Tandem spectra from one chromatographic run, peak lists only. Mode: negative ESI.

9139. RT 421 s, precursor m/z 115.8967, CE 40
# m/z;abundance
99.9247;100
100.9248;10

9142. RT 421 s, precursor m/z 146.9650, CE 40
# m/z;abundance
61.9873;100

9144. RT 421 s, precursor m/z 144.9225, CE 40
# m/z;abundance
61.9873;100

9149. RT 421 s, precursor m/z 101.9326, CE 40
# m/z;abundance
61.9873;8
74.9608;7
101.9343;100

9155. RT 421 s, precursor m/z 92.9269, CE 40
# m/z;abundance
92.9270;100
93.0076;1

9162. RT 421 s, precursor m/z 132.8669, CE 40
# m/z;abundance
99.9247;17
100.9327;18
115.9197;100
116.9198;13
132.8667;28

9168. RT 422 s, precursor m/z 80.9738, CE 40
# m/z;abundance
80.8942;1
80.9158;100
80.9385;1

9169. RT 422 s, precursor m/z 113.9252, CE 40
# m/z;abundance
97.9303;11
99.9248;100
113.9252;37

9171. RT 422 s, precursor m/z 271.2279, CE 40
# m/z;abundance
92.9267;14
94.9239;34
96.9211;9
152.8836;7
154.8806;4
212.8392;3
223.2065;4
225.2217;57
225.2721;3
226.2254;9
271.2278;100

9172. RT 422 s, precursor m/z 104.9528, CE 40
# m/z;abundance
89.3606;100

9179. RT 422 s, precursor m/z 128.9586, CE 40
# m/z;abundance
61.9873;100
113.9253;35

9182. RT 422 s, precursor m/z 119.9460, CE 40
# m/z;abundance
61.9873;100

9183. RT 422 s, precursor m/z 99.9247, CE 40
# m/z;abundance
83.9296;1
99.9247;100

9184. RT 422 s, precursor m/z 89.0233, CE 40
# m/z;abundance
80.0616;3
89.0234;100

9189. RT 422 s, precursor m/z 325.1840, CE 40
# m/z;abundance
61.9874;11
92.9269;21
94.9234;3
119.9460;13
121.9430;4
146.9650;4
183.0117;40
184.0192;7
213.8467;3
213.8871;4
266.8012;2
303.0759;5
325.1846;100

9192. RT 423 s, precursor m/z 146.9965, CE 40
# m/z;abundance
61.9873;100

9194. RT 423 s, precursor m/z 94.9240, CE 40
# m/z;abundance
78.9579;3
94.9240;100

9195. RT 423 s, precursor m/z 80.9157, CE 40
# m/z;abundance
80.9158;100
80.9382;1

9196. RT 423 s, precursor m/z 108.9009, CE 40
# m/z;abundance
108.9007;100

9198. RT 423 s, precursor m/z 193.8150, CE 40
# m/z;abundance
158.8460;10
160.8414;100

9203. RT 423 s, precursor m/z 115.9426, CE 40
# m/z;abundance
99.9248;100
100.9249;11

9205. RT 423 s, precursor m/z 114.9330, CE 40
# m/z;abundance
99.9247;100
100.9249;6
114.9329;5

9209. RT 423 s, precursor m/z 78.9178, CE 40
# m/z;abundance
78.8962;1
78.9178;100
78.9390;1

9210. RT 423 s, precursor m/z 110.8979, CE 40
# m/z;abundance
60.6253;18
68.9946;61
110.8977;100

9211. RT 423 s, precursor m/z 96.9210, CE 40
# m/z;abundance
78.9581;16
80.0693;6
96.9211;100

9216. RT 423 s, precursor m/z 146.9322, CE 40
# m/z;abundance
61.9873;100

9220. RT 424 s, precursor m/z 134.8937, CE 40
# m/z;abundance
61.9872;1
99.9247;4
134.8938;100

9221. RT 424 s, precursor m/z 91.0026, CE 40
# m/z;abundance
50.9546;100
80.0648;87
89.0203;79

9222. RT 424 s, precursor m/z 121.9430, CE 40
# m/z;abundance
61.9873;100
121.9425;5

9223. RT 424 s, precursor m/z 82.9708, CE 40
# m/z;abundance
80.0552;100

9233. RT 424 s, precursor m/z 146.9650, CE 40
# m/z;abundance
61.9873;100

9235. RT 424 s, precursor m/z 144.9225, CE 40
# m/z;abundance
61.9872;100

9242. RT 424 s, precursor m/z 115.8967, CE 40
# m/z;abundance
99.9247;100
100.9248;10

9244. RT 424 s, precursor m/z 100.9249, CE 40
# m/z;abundance
59.0135;69
74.9607;100
83.9299;96

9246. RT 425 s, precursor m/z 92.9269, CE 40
# m/z;abundance
92.9270;100

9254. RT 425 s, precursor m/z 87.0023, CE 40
# m/z;abundance
62.4686;2
87.0022;100

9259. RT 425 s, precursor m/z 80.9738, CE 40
# m/z;abundance
80.9157;100

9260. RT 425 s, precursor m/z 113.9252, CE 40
# m/z;abundance
97.9302;10
99.9247;100
113.9252;34

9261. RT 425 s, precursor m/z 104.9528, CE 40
# m/z;abundance
65.0134;100
96.1070;68

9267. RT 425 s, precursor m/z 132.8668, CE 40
# m/z;abundance
99.9246;23
100.9326;18
115.9196;100
116.9198;14
132.8669;32

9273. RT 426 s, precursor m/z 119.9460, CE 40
# m/z;abundance
61.9873;100

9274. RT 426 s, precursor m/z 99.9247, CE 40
# m/z;abundance
83.9303;1
99.9247;100

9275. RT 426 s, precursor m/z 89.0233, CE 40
# m/z;abundance
71.6298;2
89.0234;100

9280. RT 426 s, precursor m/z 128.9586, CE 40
# m/z;abundance
61.9873;100
98.9378;6
113.9252;30

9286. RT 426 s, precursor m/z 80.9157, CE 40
# m/z;abundance
80.9157;100

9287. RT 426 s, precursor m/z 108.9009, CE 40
# m/z;abundance
61.8248;15
108.9015;100

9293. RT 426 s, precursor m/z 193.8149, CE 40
# m/z;abundance
158.8456;10
160.8412;100
193.8147;5

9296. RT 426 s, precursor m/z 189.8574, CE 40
# m/z;abundance
61.9872;28
83.0029;4
121.9422;4
143.8642;100
145.8628;18
161.8757;11
189.8590;8

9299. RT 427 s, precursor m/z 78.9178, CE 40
# m/z;abundance
78.9178;100
78.9395;1

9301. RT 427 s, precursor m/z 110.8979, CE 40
# m/z;abundance
57.0653;18
68.9945;65
110.8975;100

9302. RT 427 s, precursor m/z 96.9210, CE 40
# m/z;abundance
78.9576;14
96.9210;100

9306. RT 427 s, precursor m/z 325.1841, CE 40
# m/z;abundance
61.9873;13
66.0094;2
92.9269;22
94.9241;3
115.9904;2
119.9466;13
121.9434;4
146.9654;4
150.8833;3
183.0116;35
184.0174;7
325.1843;100

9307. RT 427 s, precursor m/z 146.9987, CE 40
# m/z;abundance
61.9873;100

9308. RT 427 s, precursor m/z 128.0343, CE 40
# m/z;abundance
61.9873;100
70.0377;4
80.0655;5
128.0339;24

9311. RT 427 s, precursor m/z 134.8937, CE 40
# m/z;abundance
61.9872;1
99.9247;4
134.8937;100

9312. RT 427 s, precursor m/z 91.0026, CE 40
# m/z;abundance
58.6181;74
71.1383;100

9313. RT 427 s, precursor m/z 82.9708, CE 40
# m/z;abundance
62.5278;100

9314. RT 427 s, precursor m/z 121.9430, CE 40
# m/z;abundance
61.9873;100
121.9430;5

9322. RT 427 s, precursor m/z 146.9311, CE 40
# m/z;abundance
61.9873;100

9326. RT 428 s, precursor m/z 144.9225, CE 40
# m/z;abundance
61.9873;100

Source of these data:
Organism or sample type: Homo sapiens
Acquired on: Thermo Q Exactive HF-X Orbitrap
Method: negative ion mode
Genotype: ESRP1 knockdown (shRNA)
Strain: SNU-668 Erastin-resistant
Material: gastric cancer cells
Sample: chromatography: Reversed phase; ACQUITY UPLC HSS T3 (100 x 2.1 mm, 1.8 µm); sample source: siESRP1_4
Title: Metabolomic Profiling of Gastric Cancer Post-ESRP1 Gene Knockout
